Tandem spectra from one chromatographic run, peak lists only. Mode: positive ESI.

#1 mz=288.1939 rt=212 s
strong (>30%): 288.194 270.183 286.178 172.069 159.061
medium (5-30%): 184.072 199.094 175.053 188.069 183.067

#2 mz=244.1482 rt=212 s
strong (>30%): 159.060 184.072 185.080 186.066
medium (5-30%): 183.065 175.062 140.042 226.125 156.069 216.088

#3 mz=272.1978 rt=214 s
strong (>30%): 272.199 270.185 159.061 184.076 172.072
medium (5-30%): 160.066 186.082 185.079 173.079 175.056

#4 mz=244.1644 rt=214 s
strong (>30%): 244.167
medium (5-30%): 159.061 242.155 185.078 175.058 172.076 160.068 186.081
weak (<5%): 161.005 173.073

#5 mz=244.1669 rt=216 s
strong (>30%): 244.168 159.060
medium (5-30%): 185.075 184.072 242.154 160.064 172.072 214.115 130.051 187.056

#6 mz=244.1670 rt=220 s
strong (>30%): 244.168 159.062
medium (5-30%): 172.072 160.063 242.155
weak (<5%): 184.075 186.085 214.120 175.055 118.060

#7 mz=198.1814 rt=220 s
strong (>30%): 198.181
medium (5-30%): 154.070 163.140 128.038 141.124 107.074 196.180 167.055

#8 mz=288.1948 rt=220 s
strong (>30%): 288.197 286.181 270.184
medium (5-30%): 159.062 198.091 172.067 184.075 175.055 162.054 160.066

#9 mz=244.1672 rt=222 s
strong (>30%): 244.168 159.062
medium (5-30%): 172.069 242.153 186.086 184.071
weak (<5%): 160.064 158.055 173.077 185.078

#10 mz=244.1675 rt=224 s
strong (>30%): 244.168 159.063
medium (5-30%): 172.071 160.064 184.072 173.075 186.083 242.155 185.077
weak (<5%): 130.061

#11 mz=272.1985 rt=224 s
strong (>30%): 272.200 270.184 159.061
medium (5-30%): 184.070 172.071 185.078 186.082 160.069
weak (<5%): 168.075 175.059

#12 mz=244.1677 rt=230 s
strong (>30%): 244.167 159.061
medium (5-30%): 172.071 175.059 160.069 242.152 188.067 173.076
weak (<5%): 184.074 185.078

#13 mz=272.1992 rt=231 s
strong (>30%): 272.201 270.184 159.062
medium (5-30%): 184.071 172.071 185.079 160.067 186.084
weak (<5%): 175.056 168.082

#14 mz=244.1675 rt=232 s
strong (>30%): 244.169 159.062
medium (5-30%): 172.070 242.151 184.073 175.057 160.063 185.077
weak (<5%): 186.083 173.077

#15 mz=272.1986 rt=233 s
strong (>30%): 272.200 159.064 270.185 184.071
medium (5-30%): 172.071 185.077 198.088 186.085 175.060
weak (<5%): 160.069

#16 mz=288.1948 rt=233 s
strong (>30%): 288.195 159.064 286.182
medium (5-30%): 175.059 162.050 198.087 184.072 186.061 172.072 270.183

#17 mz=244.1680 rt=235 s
strong (>30%): 244.169 159.063 184.071
medium (5-30%): 172.072 242.152 185.078 160.066 168.077 173.077
weak (<5%): 186.073

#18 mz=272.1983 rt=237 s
strong (>30%): 272.200 270.184 159.064
medium (5-30%): 184.072 172.072 185.078 186.083 173.075 168.077 198.089

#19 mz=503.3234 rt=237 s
strong (>30%): 244.163 260.165
medium (5-30%): 245.172 329.104 258.146 153.116 186.055 305.197 211.086 246.179

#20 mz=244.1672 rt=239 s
strong (>30%): 244.166 159.063
medium (5-30%): 172.069 186.048 160.071 120.037 158.059 188.069
weak (<5%): 147.061 185.082

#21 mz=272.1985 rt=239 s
strong (>30%): 272.199 270.184 159.061
medium (5-30%): 184.071 172.070 185.078 186.085 175.059
weak (<5%): 173.075 198.086

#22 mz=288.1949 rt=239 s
strong (>30%): 288.195 159.063
medium (5-30%): 286.179 175.058 184.070 198.089 162.049 172.071 158.055 188.065

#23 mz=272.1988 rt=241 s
strong (>30%): 272.199 270.185 159.063
medium (5-30%): 184.072 172.070 185.076 186.083 160.069
weak (<5%): 198.087 173.077

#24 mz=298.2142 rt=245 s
strong (>30%): 298.215 172.068 159.061
medium (5-30%): 184.061 169.104 173.076 176.054 254.146 179.061 296.199

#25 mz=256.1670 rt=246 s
strong (>30%): 186.050 175.055 159.060 146.053
medium (5-30%): 172.070 184.071 201.074 188.065 187.050 185.077

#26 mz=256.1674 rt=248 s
strong (>30%): 175.057 186.050 159.065 184.070
medium (5-30%): 256.164 172.068 146.054 187.056 185.076 202.078

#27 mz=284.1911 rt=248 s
strong (>30%): 198.086 184.071 159.062 186.053 172.070 175.061 212.103
medium (5-30%): 171.058 200.072 183.062

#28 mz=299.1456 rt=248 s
strong (>30%): 159.064 172.072
medium (5-30%): 130.058 146.056 173.081 198.083 170.087 240.221 269.293 183.093

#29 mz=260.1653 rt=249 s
strong (>30%): 260.165 175.059
medium (5-30%): 147.061 188.066 176.062
weak (<5%): 146.054 189.072 186.051

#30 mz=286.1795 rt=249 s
strong (>30%): 286.180 159.061 198.087
medium (5-30%): 184.071 175.056 188.065 172.071 162.050 158.055 186.082

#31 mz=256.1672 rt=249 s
strong (>30%): 175.059 186.053 184.072 188.066 256.168
medium (5-30%): 146.052 159.059 147.063 202.080 172.066

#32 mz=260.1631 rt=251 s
strong (>30%): 260.166 175.060
medium (5-30%): 147.061 188.067 176.062 146.054
weak (<5%): 189.072

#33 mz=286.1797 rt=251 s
strong (>30%): 286.181 198.086 159.062 175.057
medium (5-30%): 184.072 162.048 172.069 158.056 160.065 186.073

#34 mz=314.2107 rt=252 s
strong (>30%): 314.207 158.052 175.056
medium (5-30%): 172.069 173.079 159.058 146.050 186.084 184.067 160.076

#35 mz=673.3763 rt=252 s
strong (>30%): 260.163 381.255
medium (5-30%): 673.378 315.106 527.316 261.161 211.124 521.057 457.149 169.046

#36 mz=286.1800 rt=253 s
strong (>30%): 286.180 159.062 198.089 184.070
medium (5-30%): 175.057 186.054 172.069 162.049 185.077 199.094

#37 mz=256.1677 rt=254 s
strong (>30%): 159.061 186.053 175.058 256.166 184.070 172.071
medium (5-30%): 185.079 188.065 200.068 147.058

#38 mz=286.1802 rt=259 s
strong (>30%): 159.063 286.181 198.088 184.072 175.058 172.071 162.049
medium (5-30%): 186.076 158.056 183.064

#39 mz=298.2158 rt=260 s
strong (>30%): 298.217 159.062 172.070
medium (5-30%): 296.199 184.071 198.086 158.053 160.072 173.078 210.096

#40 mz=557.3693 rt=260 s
strong (>30%): 270.183 286.181 272.199 288.201
medium (5-30%): 273.204 287.181 271.187 284.201 289.188
weak (<5%): 200.777

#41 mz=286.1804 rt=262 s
strong (>30%): 159.062 286.179 175.057 198.087 184.070 172.071
medium (5-30%): 162.048 158.054 186.074 183.061

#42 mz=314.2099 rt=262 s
strong (>30%): 314.206 159.062
medium (5-30%): 172.072 175.058 188.062 298.214 160.072 184.072 176.068 273.198

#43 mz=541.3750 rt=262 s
strong (>30%): 270.184 272.200
medium (5-30%): 273.202 271.189 286.176
weak (<5%): 274.179 287.180 268.176 288.194 269.199

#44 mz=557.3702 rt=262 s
strong (>30%): 270.185 286.179 272.200 288.193
medium (5-30%): 271.188 273.203 287.179 284.200
weak (<5%): 289.199 184.068

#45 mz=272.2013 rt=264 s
strong (>30%): 272.200 159.062 270.185
medium (5-30%): 184.071 172.071 185.078 186.085 168.075
weak (<5%): 160.065 173.076

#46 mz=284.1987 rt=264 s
strong (>30%): 198.087 184.070 159.060
medium (5-30%): 284.200 175.058 183.062 186.052 172.072 162.051 174.047

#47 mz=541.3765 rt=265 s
strong (>30%): 270.183 272.199
medium (5-30%): 271.187 273.203 286.174 288.187
weak (<5%): 418.962 261.195 272.311 287.185

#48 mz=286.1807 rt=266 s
strong (>30%): 286.180 159.063 198.088 184.072
medium (5-30%): 172.071 162.049 175.057 158.054 185.077 199.091

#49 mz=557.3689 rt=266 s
strong (>30%): 286.180 272.199 270.186
medium (5-30%): 288.193 271.186 287.185 289.195 273.205
weak (<5%): 159.062 419.329

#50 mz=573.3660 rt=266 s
strong (>30%): 286.177 288.191
medium (5-30%): 287.181 289.198
weak (<5%): 198.084 284.194

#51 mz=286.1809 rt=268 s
strong (>30%): 286.181 159.063 184.071 198.089
medium (5-30%): 175.058 172.071 162.050 183.065 158.055 199.093

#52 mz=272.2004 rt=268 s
strong (>30%): 272.203 270.186 159.064
medium (5-30%): 184.072 172.071 185.079 175.059 186.085 160.067
weak (<5%): 168.077

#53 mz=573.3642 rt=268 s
strong (>30%): 286.182 288.195
medium (5-30%): 287.188 289.195
weak (<5%): 270.181 502.587 298.211 255.185 272.197 284.195

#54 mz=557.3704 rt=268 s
strong (>30%): 270.184 272.200 286.181 288.197
medium (5-30%): 273.201 271.189 287.191 284.194 298.211 198.088

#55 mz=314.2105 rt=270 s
strong (>30%): 314.211 159.063 172.070 175.057 184.071
medium (5-30%): 160.069 312.200 188.068 162.051 146.056

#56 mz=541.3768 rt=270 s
strong (>30%): 270.186 272.201
medium (5-30%): 271.187
weak (<5%): 273.204 185.080

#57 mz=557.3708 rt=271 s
strong (>30%): 270.185 272.201 288.194
medium (5-30%): 271.188 284.199 273.205 289.203 286.181
weak (<5%): 285.205 159.058

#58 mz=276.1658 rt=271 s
strong (>30%): 274.191 273.205 175.057
medium (5-30%): 160.065 173.074 161.070 159.063 188.068 174.080 176.058

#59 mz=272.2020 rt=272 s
strong (>30%): 272.203 159.064 270.186
medium (5-30%): 172.073 184.073 185.079 160.067 186.086 173.078
weak (<5%): 168.076

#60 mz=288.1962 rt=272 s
strong (>30%): 288.197
medium (5-30%): 159.063 175.058 286.182 162.049 172.071 186.075 188.067
weak (<5%): 147.062 160.065

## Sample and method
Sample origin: Pseudomonas aeruginosa
Mass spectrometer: microTOF LC
Extract: ethyl acetate/methanol
Strain: PA14
Genotype: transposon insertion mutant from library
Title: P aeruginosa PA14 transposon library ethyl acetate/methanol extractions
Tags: proteomics
